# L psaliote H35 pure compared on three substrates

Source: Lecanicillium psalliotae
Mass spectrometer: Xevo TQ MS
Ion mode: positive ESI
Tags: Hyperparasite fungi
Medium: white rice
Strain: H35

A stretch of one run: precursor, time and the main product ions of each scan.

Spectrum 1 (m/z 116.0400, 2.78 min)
59.0703 (36)
91.0557 (100)

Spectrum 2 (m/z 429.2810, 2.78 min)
213.0351 (8)
213.0845 (5)
241.0320 (9)
241.0754 (29)
259.0882 (42)
337.1342 (6)
338.0616 (8)
338.0744 (8)
365.1177 (5)
365.1382 (5)
365.1748 (61)
366.1761 (7)
369.1556 (6)
383.1718 (7)
383.1913 (7)
387.3309 (5)
410.1810 (11)
411.1198 (4)
411.1824 (100)
412.1820 (18)

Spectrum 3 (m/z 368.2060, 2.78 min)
145.0092 (12)
173.0339 (13)
193.0000 (13)
213.0875 (14)
241.0767 (57)
254.1115 (34)
259.0891 (100)
284.9301 (19)
287.0767 (13)
297.1385 (36)
309.1371 (19)
311.1166 (13)
321.1231 (55)
325.1331 (47)
327.1257 (15)
349.1262 (23)
351.1498 (12)
351.1980 (20)
352.1452 (22)
353.1288 (20)
353.1721 (30)
354.1596 (69)

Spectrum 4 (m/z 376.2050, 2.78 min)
116.1092 (43)
224.9735 (28)
228.0827 (21)
241.0790 (21)
259.0175 (22)
259.0877 (100)
273.0428 (18)
279.0770 (21)
297.1276 (23)
304.0406 (20)
330.1123 (18)
331.0460 (24)
332.1120 (15)
332.1619 (16)
335.0869 (18)
335.1664 (20)
358.1096 (20)
358.2078 (26)
361.1271 (42)
361.1677 (28)
362.1265 (23)
376.2039 (40)

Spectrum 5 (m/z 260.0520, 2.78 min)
132.9990 (11)
144.0231 (10)
160.9592 (16)
170.0264 (10)
176.9620 (9)
178.0216 (10)
184.0526 (10)
196.0545 (17)
197.0875 (12)
198.0783 (9)
204.9521 (27)
213.0797 (100)
214.0774 (9)
214.0889 (10)
218.0227 (9)
222.0107 (19)
222.9629 (13)
223.0157 (11)
231.0934 (33)
241.0756 (79)
242.0734 (14)
244.0992 (15)

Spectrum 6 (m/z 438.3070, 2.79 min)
180.0726 (32)
259.0830 (24)
310.0955 (39)
353.0732 (100)
355.1426 (93)
376.1250 (31)
377.0074 (39)
381.1053 (24)
393.0382 (26)
393.1546 (24)
394.1346 (25)
397.1733 (41)
397.2042 (33)
399.0780 (65)
399.0962 (30)
400.0762 (25)
401.1239 (32)
401.1476 (57)
419.1411 (88)
419.1728 (39)
421.1387 (27)
423.2414 (26)

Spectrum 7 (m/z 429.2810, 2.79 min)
241.0778 (30)
242.0822 (4)
259.0870 (27)
338.0663 (12)
365.1773 (65)
366.1783 (11)
383.1865 (15)
394.1328 (7)
410.1904 (5)
411.1817 (100)
412.1866 (19)

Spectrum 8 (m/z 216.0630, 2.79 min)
92.8999 (16)
133.0244 (22)
133.9269 (100)
140.0070 (13)
141.0109 (17)
155.0101 (13)
156.0126 (22)
159.0680 (22)
163.0556 (16)
174.0630 (34)
175.0091 (20)
178.0119 (21)
179.0288 (34)
182.0430 (16)
197.0384 (13)
198.0712 (42)
199.0304 (17)
200.0858 (15)
201.0329 (13)
201.0502 (32)
202.0217 (14)
216.0608 (37)

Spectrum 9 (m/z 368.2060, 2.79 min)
157.0108 (5)
241.0775 (16)
254.1073 (38)
259.0889 (9)
283.1239 (6)
309.1373 (7)
310.1636 (6)
311.1186 (22)
321.1369 (46)
322.1369 (6)
326.1603 (5)
327.0760 (6)
327.1528 (9)
329.0954 (5)
339.1468 (5)
345.1342 (7)
350.1696 (6)
351.1456 (7)
352.1780 (7)
353.1273 (8)
353.1721 (7)
354.1614 (100)

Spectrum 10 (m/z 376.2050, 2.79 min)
116.1089 (33)
117.1092 (34)
195.0724 (43)
241.0757 (100)
259.0803 (59)
259.0948 (61)
260.0906 (34)
268.9995 (31)
274.0605 (33)
279.0355 (29)
309.0093 (78)
311.1270 (33)
321.1414 (37)
331.1317 (34)
335.1639 (72)
337.0712 (33)
338.0779 (30)
358.1149 (93)
359.1157 (39)
361.1474 (41)
362.1819 (36)
376.2092 (68)

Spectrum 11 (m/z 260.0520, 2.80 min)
101.9704 (8)
109.0532 (15)
136.0381 (10)
137.0246 (12)
152.0653 (13)
160.9616 (11)
176.9588 (8)
180.9954 (35)
196.0564 (28)
203.0109 (8)
204.9500 (28)
213.0810 (100)
218.0145 (14)
222.0096 (10)
222.0264 (35)
223.0599 (10)
223.0718 (9)
231.0936 (21)
231.2624 (12)
241.0737 (92)
242.0911 (39)
245.0675 (33)

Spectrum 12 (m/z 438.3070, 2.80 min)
241.0794 (26)
253.0293 (27)
255.1106 (27)
259.0885 (34)
332.1814 (17)
369.9966 (23)
377.1307 (71)
395.1410 (24)
397.1843 (18)
399.1601 (20)
399.1907 (25)
399.2109 (22)
403.0363 (18)
403.1093 (26)
405.1715 (28)
419.1452 (33)
421.1674 (24)
422.2935 (26)
423.1318 (43)
423.1534 (28)
423.1801 (100)
424.1437 (24)

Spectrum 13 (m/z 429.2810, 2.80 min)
224.0222 (4)
241.0763 (29)
259.0892 (27)
284.1189 (5)
338.0696 (7)
365.1746 (66)
366.1788 (13)
383.1866 (21)
410.1891 (4)
411.1816 (100)
412.1811 (20)

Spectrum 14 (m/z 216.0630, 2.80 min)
92.8979 (13)
96.9624 (13)
133.9278 (18)
155.0010 (19)
155.0578 (14)
156.0593 (26)
157.0411 (15)
174.0176 (14)
176.0180 (16)
177.0158 (25)
179.0230 (12)
182.9940 (18)
184.0543 (18)
188.0727 (15)
189.0657 (18)
197.0387 (16)
198.0665 (36)
200.0637 (19)
200.9967 (13)
201.0485 (28)
201.0660 (13)
216.0626 (100)

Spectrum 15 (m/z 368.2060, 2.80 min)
197.0381 (15)
241.0758 (11)
259.0815 (15)
283.1271 (12)
289.1069 (11)
291.1792 (10)
305.0991 (29)
309.1381 (23)
311.1163 (11)
321.1385 (100)
322.1509 (14)
326.2216 (12)
327.0773 (19)
333.0912 (75)
349.0602 (15)
349.1683 (10)
351.1076 (15)
351.1494 (10)
351.1788 (11)
353.1243 (25)
353.1617 (18)
354.1665 (35)

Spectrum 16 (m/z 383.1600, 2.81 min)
192.0455 (31)
197.0411 (100)
213.0343 (38)
215.0542 (41)
243.0395 (37)
248.0515 (31)
320.1099 (41)
321.0837 (54)
321.1460 (84)
339.0959 (34)
339.1467 (66)
347.1148 (61)
348.1136 (54)
357.1725 (66)
365.0810 (36)
365.1272 (81)
365.1513 (34)
365.1828 (46)
366.1454 (33)
367.0647 (33)
367.1328 (31)
368.2961 (50)

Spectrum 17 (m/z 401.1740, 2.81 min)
315.0448 (7)
365.1762 (100)
366.1783 (20)
383.1879 (44)
384.1899 (10)

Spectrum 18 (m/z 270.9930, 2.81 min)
130.0680 (8)
147.0349 (17)
155.0503 (7)
158.0683 (7)
185.0865 (22)
186.0840 (6)
193.0558 (11)
195.0729 (28)
203.0999 (22)
204.1091 (8)
211.0616 (20)
212.0700 (7)
213.0816 (100)
214.0911 (8)
226.1014 (9)
230.0611 (31)
231.0926 (100)
232.0965 (16)
249.1011 (19)
253.0275 (14)
254.1065 (77)
255.1104 (21)

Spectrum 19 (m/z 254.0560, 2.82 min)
102.0897 (12)
111.0188 (19)
151.0254 (25)
153.0510 (41)
167.0175 (12)
169.0094 (15)
169.9792 (16)
170.0273 (33)
176.9797 (17)
177.0898 (12)
195.0253 (16)
196.0232 (15)
197.0357 (100)
198.0478 (18)
211.0524 (21)
213.0042 (38)
213.0409 (38)
213.0816 (22)
215.0544 (26)
218.1188 (13)
238.0653 (13)
239.0553 (29)

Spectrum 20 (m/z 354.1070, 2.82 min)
162.0773 (21)
202.0663 (15)
222.0997 (100)
227.0471 (49)
227.0612 (22)
228.0486 (11)
241.0385 (11)
253.0281 (23)
255.0908 (21)
259.0869 (11)
271.0385 (85)
272.0421 (19)
275.9317 (16)
314.0267 (23)
314.9933 (16)
315.0443 (34)
320.1039 (10)
336.1084 (13)
337.0972 (12)
338.1613 (27)
339.1165 (15)
340.2425 (17)

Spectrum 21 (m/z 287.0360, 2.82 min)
156.0627 (5)
188.9055 (6)
203.9863 (5)
204.9100 (6)
206.9148 (7)
218.8972 (5)
227.0949 (4)
240.1159 (4)
251.1337 (100)
252.1372 (15)
268.1156 (9)
269.0949 (8)
269.1436 (53)
270.1454 (6)
271.0956 (6)
273.1360 (5)

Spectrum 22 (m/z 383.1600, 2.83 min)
127.0307 (24)
144.0246 (27)
155.0029 (46)
185.0200 (20)
209.0373 (24)
225.0341 (41)
253.0309 (48)
300.0992 (20)
320.1205 (22)
322.1694 (42)
323.1137 (20)
323.2169 (21)
335.9174 (22)
337.0948 (32)
341.1097 (27)
343.0938 (42)
350.0647 (27)
364.1738 (21)
366.1525 (100)
367.0692 (55)
368.2336 (22)
383.1616 (22)

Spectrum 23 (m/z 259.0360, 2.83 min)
73.0444 (10)
113.0720 (6)
123.1121 (7)
130.0643 (30)
133.0025 (22)
134.0584 (9)
146.0550 (11)
155.0338 (6)
157.0489 (8)
157.0789 (10)
158.0641 (5)
188.0693 (11)
199.1015 (5)
214.0987 (13)
216.0570 (6)
241.0264 (5)
241.0618 (6)
241.1257 (6)
242.0925 (100)
243.0863 (31)
244.1229 (6)
244.1389 (12)

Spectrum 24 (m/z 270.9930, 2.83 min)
119.0573 (20)
129.0288 (17)
137.0664 (37)
147.0411 (22)
156.0552 (35)
184.0546 (36)
195.0734 (16)
203.1005 (39)
213.0688 (22)
213.0800 (51)
215.0563 (19)
226.1016 (27)
229.0715 (46)
230.0573 (89)
231.0905 (100)
232.0903 (20)
236.0224 (18)
249.0961 (21)
253.1078 (23)
254.0821 (17)
254.1086 (36)
256.1101 (49)

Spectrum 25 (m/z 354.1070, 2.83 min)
202.0622 (28)
203.0070 (36)
222.0915 (34)
222.1042 (62)
227.0505 (87)
247.0246 (26)
252.9817 (58)
254.8654 (100)
255.0882 (60)
255.1747 (34)
258.8780 (33)
263.0823 (28)
271.0353 (43)
272.0402 (37)
273.0211 (32)
274.8713 (29)
278.1198 (58)
313.1595 (27)
313.3420 (38)
315.1399 (34)
338.1226 (70)
339.1021 (34)

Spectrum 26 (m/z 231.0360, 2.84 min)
124.0451 (48)
144.0888 (46)
148.9880 (92)
150.9056 (90)
158.0938 (48)
173.0240 (49)
173.0363 (46)
187.8665 (66)
189.0205 (54)
189.9373 (55)
190.9965 (67)
192.9848 (97)
193.0084 (71)
196.0533 (45)
197.0395 (53)
197.0812 (61)
203.0900 (74)
204.0672 (63)
204.1101 (100)
211.0501 (46)
213.0642 (45)
213.0865 (67)

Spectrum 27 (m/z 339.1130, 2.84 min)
122.9731 (35)
136.0681 (89)
177.0710 (50)
196.9828 (32)
255.0916 (100)
261.1547 (45)
271.0995 (36)
286.0586 (36)
293.1634 (63)
293.1929 (33)
295.0674 (39)
297.0509 (37)
299.1616 (40)
301.0739 (72)
301.1797 (47)
302.0451 (36)
305.9203 (34)
321.0562 (36)
321.1065 (36)
322.1489 (39)
324.1664 (43)
325.1538 (36)

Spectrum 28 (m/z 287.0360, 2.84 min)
103.0242 (17)
130.0690 (30)
138.1315 (44)
144.9168 (18)
166.9047 (17)
188.9061 (100)
202.1093 (23)
205.9903 (16)
206.9106 (37)
221.0373 (16)
242.0947 (25)
243.0933 (22)
247.0205 (30)
248.0423 (21)
251.0503 (17)
251.0968 (15)
251.1356 (27)
268.1071 (15)
268.9752 (16)
269.1429 (36)
269.1602 (15)
274.0243 (16)

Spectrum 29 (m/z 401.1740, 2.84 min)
156.9918 (49)
202.1087 (69)
203.1012 (35)
232.0169 (69)
256.9616 (36)
275.0262 (47)
279.9532 (54)
287.9427 (50)
292.9623 (44)
298.0067 (39)
304.1201 (35)
305.0722 (36)
315.0132 (37)
316.0879 (43)
317.0544 (50)
324.0895 (98)
341.0465 (44)
364.2507 (53)
364.9787 (35)
374.1617 (43)
384.1424 (40)
401.1767 (100)

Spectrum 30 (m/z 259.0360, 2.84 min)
60.0053 (13)
99.0529 (14)
131.0292 (13)
133.0026 (100)
133.0825 (10)
134.0607 (16)
137.0224 (14)
146.0599 (12)
160.9145 (13)
175.0308 (11)
180.9601 (17)
183.1191 (16)
199.0222 (22)
217.0079 (13)
219.0275 (17)
219.0416 (29)
226.1098 (15)
240.0443 (24)
240.0642 (11)
241.0898 (13)
242.0943 (74)
244.1127 (26)

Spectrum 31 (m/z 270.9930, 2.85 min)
143.0089 (20)
147.0410 (31)
157.0490 (51)
188.0651 (19)
190.9501 (18)
195.0731 (47)
198.0677 (21)
211.0555 (63)
214.0661 (24)
214.0965 (30)
224.0877 (18)
226.1023 (100)
229.0383 (18)
229.9920 (22)
230.0113 (62)
230.0561 (21)
231.0274 (66)
231.0643 (20)
231.0887 (52)
231.1506 (21)
233.0015 (38)
254.1039 (95)

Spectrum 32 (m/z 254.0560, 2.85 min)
102.0927 (34)
123.1173 (100)
168.9985 (25)
169.0106 (29)
195.0610 (64)
197.0430 (44)
212.9974 (70)
213.0374 (31)
213.0491 (26)
215.0484 (41)
215.0823 (31)
219.0505 (43)
220.0276 (25)
221.1419 (29)
222.0804 (43)
228.0627 (35)
236.0936 (43)
236.1319 (48)
237.0677 (26)
238.0417 (45)
239.0285 (33)
239.0494 (40)

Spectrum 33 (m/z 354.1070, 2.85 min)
123.1203 (38)
156.0060 (33)
169.1719 (29)
208.0948 (47)
225.0219 (59)
254.0070 (30)
254.8662 (100)
266.9975 (31)
267.1136 (37)
268.0801 (33)
271.0318 (27)
271.1461 (58)
275.9731 (32)
277.1093 (50)
280.0497 (28)
308.0849 (36)
311.9808 (28)
313.1819 (38)
315.0755 (28)
333.1978 (44)
336.1851 (33)
337.0866 (41)

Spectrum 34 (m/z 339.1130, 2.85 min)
166.0474 (57)
200.9959 (50)
215.0072 (50)
225.0287 (45)
225.0800 (60)
232.9299 (49)
233.0898 (53)
237.0642 (54)
244.1208 (51)
254.0239 (53)
257.0419 (43)
291.1363 (43)
297.1409 (97)
298.0790 (41)
300.1362 (47)
301.0727 (100)
304.9698 (49)
309.1020 (47)
321.1002 (41)
321.1293 (55)
323.0807 (64)
339.1099 (63)

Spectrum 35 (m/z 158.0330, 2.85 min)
102.0179 (11)
102.0505 (9)
106.9986 (15)
115.0518 (15)
115.0604 (10)
116.0319 (11)
116.0563 (15)
116.9732 (26)
117.0070 (12)
118.0102 (25)
118.0766 (14)
119.0296 (18)
130.0694 (100)
132.0384 (10)
133.0576 (22)
133.0983 (16)
141.9918 (9)
142.0544 (10)
142.0639 (12)
142.9040 (12)
144.0559 (31)
145.0596 (11)

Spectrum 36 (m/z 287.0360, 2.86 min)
123.1145 (6)
130.0693 (5)
144.9178 (5)
158.0671 (9)
188.9072 (26)
202.0982 (5)
206.9102 (6)
215.0883 (8)
227.0888 (5)
228.0704 (7)
229.9095 (10)
232.0230 (7)
247.0373 (4)
248.0250 (20)
249.0703 (9)
249.1548 (21)
250.0306 (8)
268.1107 (8)
269.1448 (100)
270.0434 (4)
270.0594 (5)
270.1472 (13)

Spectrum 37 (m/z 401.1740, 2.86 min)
145.9984 (39)
186.0048 (87)
203.0548 (43)
203.1097 (37)
239.0546 (49)
246.9914 (40)
263.0293 (41)
280.0193 (47)
287.8447 (100)
289.0386 (42)
293.0561 (50)
312.0656 (39)
313.1111 (41)
319.9789 (58)
322.0981 (50)
322.9295 (47)
325.1130 (38)
359.1349 (85)
361.0497 (54)
385.0431 (85)
385.1085 (46)
386.0509 (51)

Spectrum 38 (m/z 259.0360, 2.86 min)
124.0837 (32)
132.9995 (100)
134.9992 (67)
136.0764 (32)
158.0454 (27)
182.0822 (34)
197.0497 (27)
197.1274 (28)
218.0039 (35)
219.0651 (30)
220.0234 (70)
225.0345 (53)
226.0986 (68)
231.1133 (28)
231.1337 (28)
240.0914 (27)
241.0351 (28)
241.0594 (53)
241.0724 (28)
242.0931 (34)
243.0413 (41)
244.1091 (27)

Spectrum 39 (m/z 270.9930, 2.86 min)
116.1078 (30)
140.0695 (27)
146.0593 (37)
156.9284 (48)
172.9335 (30)
185.0812 (27)
190.9412 (62)
193.0189 (27)
204.0930 (40)
211.0521 (96)
213.0790 (45)
225.8690 (34)
226.1029 (100)
229.0727 (49)
230.0664 (36)
231.9920 (30)
232.0169 (91)
235.0929 (74)
244.1135 (45)
253.1563 (36)
254.0999 (34)
255.0791 (52)

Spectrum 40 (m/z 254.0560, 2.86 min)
96.0472 (23)
135.0754 (19)
137.0969 (19)
153.0473 (21)
158.1156 (20)
169.0082 (56)
186.0721 (21)
195.0622 (43)
197.0405 (68)
212.9344 (25)
212.9944 (100)
213.0030 (47)
213.0281 (37)
213.0761 (25)
213.9363 (21)
236.1016 (41)
237.0693 (22)
237.1007 (28)
238.1372 (25)
239.0478 (44)
239.0867 (20)
240.1181 (21)

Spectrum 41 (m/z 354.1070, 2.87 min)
181.0591 (35)
183.0714 (47)
242.0663 (37)
249.0482 (53)
254.8692 (100)
255.8654 (85)
258.8619 (86)
263.0762 (76)
271.1476 (100)
278.0159 (44)
295.9127 (47)
312.0660 (46)
312.0952 (39)
312.1588 (50)
312.1785 (37)
313.0251 (80)
319.1856 (42)
325.0961 (40)
327.0835 (44)
328.0846 (34)
339.1337 (41)
340.0998 (34)

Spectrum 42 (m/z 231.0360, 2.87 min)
114.9704 (79)
123.1209 (69)
134.0667 (87)
144.0843 (67)
148.0397 (83)
149.0154 (80)
169.0397 (62)
182.0392 (84)
191.0279 (98)
191.0985 (64)
192.0204 (69)
192.9727 (82)
195.0567 (62)
197.0305 (61)
199.0670 (67)
203.0727 (73)
205.0778 (82)
207.0238 (74)
213.0440 (82)
213.0691 (89)
214.0871 (100)
215.1120 (61)

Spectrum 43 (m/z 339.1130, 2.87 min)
137.0572 (31)
145.0296 (43)
149.0252 (52)
162.0694 (39)
177.0603 (63)
220.0326 (66)
224.0354 (42)
226.0763 (56)
249.0587 (29)
257.9579 (32)
278.1646 (49)
280.0999 (43)
281.9304 (40)
297.1256 (38)
297.9941 (58)
299.0707 (60)
301.0775 (49)
320.0852 (33)
321.1649 (42)
321.1852 (100)
322.1626 (71)
323.0712 (61)

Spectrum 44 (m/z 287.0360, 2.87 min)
121.1005 (28)
188.9006 (44)
188.9106 (100)
189.0569 (43)
199.0585 (38)
204.0670 (44)
205.9130 (33)
206.9178 (80)
241.0724 (38)
245.1300 (31)
247.0255 (84)
248.0217 (90)
249.0677 (56)
249.1569 (60)
268.1094 (97)
268.9785 (40)
269.1115 (36)
269.1461 (83)
269.9677 (30)
270.1365 (27)
271.0964 (69)
273.1039 (32)

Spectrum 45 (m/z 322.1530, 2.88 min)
102.0935 (55)
136.0620 (36)
163.0384 (52)
163.0462 (27)
203.0566 (41)
203.0688 (44)
203.1295 (32)
233.8965 (34)
251.9138 (36)
260.1102 (74)
260.1210 (37)
267.0664 (100)
277.1038 (32)
281.0576 (31)
281.0963 (34)
283.0500 (32)
284.1831 (34)
299.0663 (75)
302.1910 (35)
302.2092 (95)
303.0969 (70)
305.1050 (26)

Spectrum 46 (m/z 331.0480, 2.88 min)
68.0594 (30)
102.0918 (27)
143.0748 (63)
165.8816 (24)
184.1703 (88)
197.0460 (24)
200.1274 (93)
216.1384 (22)
224.0478 (25)
227.9055 (46)
233.9905 (24)
244.0727 (61)
245.0268 (23)
247.0226 (35)
253.0733 (29)
269.9770 (25)
272.0515 (100)
289.0545 (27)
293.0274 (26)
293.1339 (23)
305.1260 (43)
315.0422 (23)

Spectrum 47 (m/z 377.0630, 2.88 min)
95.0519 (11)
210.0056 (23)
236.0415 (22)
266.0182 (16)
303.0847 (34)
303.1028 (31)
316.0238 (12)
319.0722 (12)
321.0578 (29)
322.0661 (12)
326.7297 (35)
331.0838 (52)
333.1276 (14)
335.1364 (34)
336.1132 (11)
344.1137 (72)
345.1201 (77)
358.1100 (16)
359.1167 (19)
360.1104 (100)
360.1384 (11)
361.1254 (35)

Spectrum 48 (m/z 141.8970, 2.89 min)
60.9880 (16)
102.0130 (100)
120.0260 (5)

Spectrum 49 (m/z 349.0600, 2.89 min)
141.9648 (45)
198.0685 (42)
224.0431 (77)
224.9105 (30)
242.1379 (33)
252.0442 (28)
258.1184 (32)
263.9962 (82)
268.1116 (48)
269.1044 (48)
281.0018 (30)
282.1654 (31)
286.1142 (84)
289.0337 (55)
293.1088 (34)
294.0009 (26)
303.1167 (33)
307.0799 (57)
310.1750 (52)
331.0850 (100)
331.1218 (46)
334.1034 (80)

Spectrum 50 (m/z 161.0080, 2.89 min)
67.0561 (22)
80.0521 (14)
101.0372 (16)
103.0143 (23)
103.9923 (15)
115.0536 (42)
117.0359 (16)
118.0799 (21)
120.0267 (23)
120.0471 (17)
122.0589 (30)
122.9762 (26)
128.0619 (37)
132.0839 (40)
133.1082 (14)
135.0432 (26)
145.0311 (15)
146.0718 (15)
147.0400 (100)
147.0503 (29)

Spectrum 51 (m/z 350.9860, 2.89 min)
124.0386 (33)
184.0927 (10)
207.0046 (9)
225.0356 (14)
228.0567 (9)
254.8580 (9)
265.0657 (15)
265.0893 (17)
269.0952 (17)
271.0216 (14)
271.1482 (29)
286.1035 (8)
286.1203 (24)
287.1218 (11)
289.0572 (8)
296.0443 (10)
307.1505 (15)
309.0491 (9)
309.1226 (12)
312.1754 (8)
314.0636 (9)
337.0798 (100)

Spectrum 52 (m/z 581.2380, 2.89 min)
545.1976 (100)
546.2009 (24)
563.2051 (16)
564.2139 (9)

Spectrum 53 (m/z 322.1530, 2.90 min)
136.0577 (31)
163.0396 (85)
192.9705 (63)
192.9857 (100)
193.9896 (37)
213.8916 (31)
226.0372 (33)
228.0346 (39)
238.9838 (47)
260.1155 (30)
261.1247 (30)
263.0150 (35)
267.0034 (46)
280.9746 (48)
281.0279 (36)
281.0564 (28)
284.0678 (34)
284.1750 (36)
303.0709 (32)
304.1131 (29)
305.0703 (29)
306.1005 (28)

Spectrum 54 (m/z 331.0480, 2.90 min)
132.0676 (54)
136.0615 (29)
144.0665 (34)
182.1553 (18)
184.0107 (20)
191.0141 (19)
200.1666 (20)
216.0794 (27)
226.8939 (32)
247.0054 (19)
258.8753 (18)
275.0581 (100)
285.0565 (31)
285.1064 (32)
286.0853 (18)
293.0784 (39)
294.0222 (40)
294.9998 (19)
314.1411 (24)
315.1469 (20)
316.0075 (52)
331.0440 (19)

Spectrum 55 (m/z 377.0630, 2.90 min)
136.0636 (9)
138.0556 (5)
196.9802 (11)
198.0731 (11)
198.1062 (5)
216.0816 (19)
226.0303 (19)
233.0470 (7)
262.0387 (5)
273.0714 (5)
287.0667 (9)
293.8894 (5)
294.9973 (6)
314.0438 (5)
335.0175 (8)
336.1054 (10)
338.0784 (7)
342.0299 (6)
360.1156 (16)
362.1132 (14)
362.1360 (6)
363.1145 (100)

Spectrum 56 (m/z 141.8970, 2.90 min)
60.9911 (5)
102.0127 (100)
103.0191 (6)
120.0236 (15)

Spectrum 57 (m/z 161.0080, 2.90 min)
93.0600 (17)
98.9549 (18)
101.0147 (19)
107.0462 (43)
110.0554 (15)
115.0477 (15)
116.0519 (17)
119.0472 (25)
123.0529 (23)
133.0327 (30)
133.0781 (48)
134.0562 (26)
134.0978 (39)
143.0533 (100)
144.0436 (45)
145.0254 (30)
145.0443 (35)
145.0717 (35)
145.0995 (20)
147.0396 (21)
148.0628 (19)
158.0588 (20)

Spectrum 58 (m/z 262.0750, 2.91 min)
107.0467 (26)
116.9751 (21)
136.0762 (61)
160.9616 (29)
175.0295 (22)
177.0013 (26)
180.9937 (28)
183.0272 (35)
200.0883 (34)
204.9471 (100)
204.9592 (46)
206.0429 (32)
222.9631 (44)
223.0249 (20)
223.0481 (28)
223.0599 (26)
225.0360 (84)
226.0624 (25)
234.1400 (29)
243.0420 (22)
244.0735 (80)
262.0736 (20)

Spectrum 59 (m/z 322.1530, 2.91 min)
99.0501 (37)
136.0787 (36)
137.0576 (57)
192.9777 (46)
199.9229 (32)
209.1600 (61)
223.0566 (56)
229.0472 (48)
232.1012 (100)
232.1300 (35)
255.9603 (32)
265.0788 (41)
265.9317 (38)
266.2351 (33)
267.0542 (40)
281.1447 (33)
283.0512 (63)
293.0985 (37)
303.0819 (37)
303.1297 (31)
306.0712 (29)
307.0891 (80)

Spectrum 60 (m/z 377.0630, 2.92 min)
160.9897 (10)
163.9853 (16)
182.0451 (20)
205.0174 (10)
226.0330 (22)
245.0971 (12)
248.0676 (10)
283.1067 (11)
318.0916 (100)
319.0982 (10)
331.0321 (14)
335.0093 (12)
335.0938 (22)
336.0551 (29)
336.0941 (50)
336.1091 (33)
336.2902 (10)
337.9787 (14)
344.0593 (17)
360.0971 (18)
362.0759 (79)
362.1074 (11)

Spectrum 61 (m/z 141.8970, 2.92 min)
60.9878 (33)
102.0142 (100)
103.9559 (4)
120.0215 (15)

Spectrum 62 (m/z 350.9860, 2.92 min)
159.0507 (6)
187.1032 (6)
197.0414 (7)
215.0491 (22)
271.0833 (4)
275.0821 (9)
275.0981 (9)
282.1647 (6)
291.0810 (5)
293.0971 (100)
295.9688 (5)
309.1818 (4)
311.1186 (10)
312.1774 (6)
313.0931 (11)
335.0750 (7)
336.1395 (5)
336.1868 (6)
337.0876 (12)
337.1175 (6)

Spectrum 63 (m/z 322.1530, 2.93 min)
137.0668 (50)
158.9378 (59)
197.0398 (57)
201.8744 (60)
207.0684 (45)
209.0081 (43)
218.1188 (43)
220.0158 (64)
233.0472 (61)
239.0730 (43)
240.9637 (57)
261.0926 (53)
267.0997 (57)
279.0850 (47)
281.0504 (70)
283.1213 (61)
289.0691 (100)
289.1625 (55)
303.0228 (44)
305.0578 (40)
306.0671 (49)
307.1067 (85)
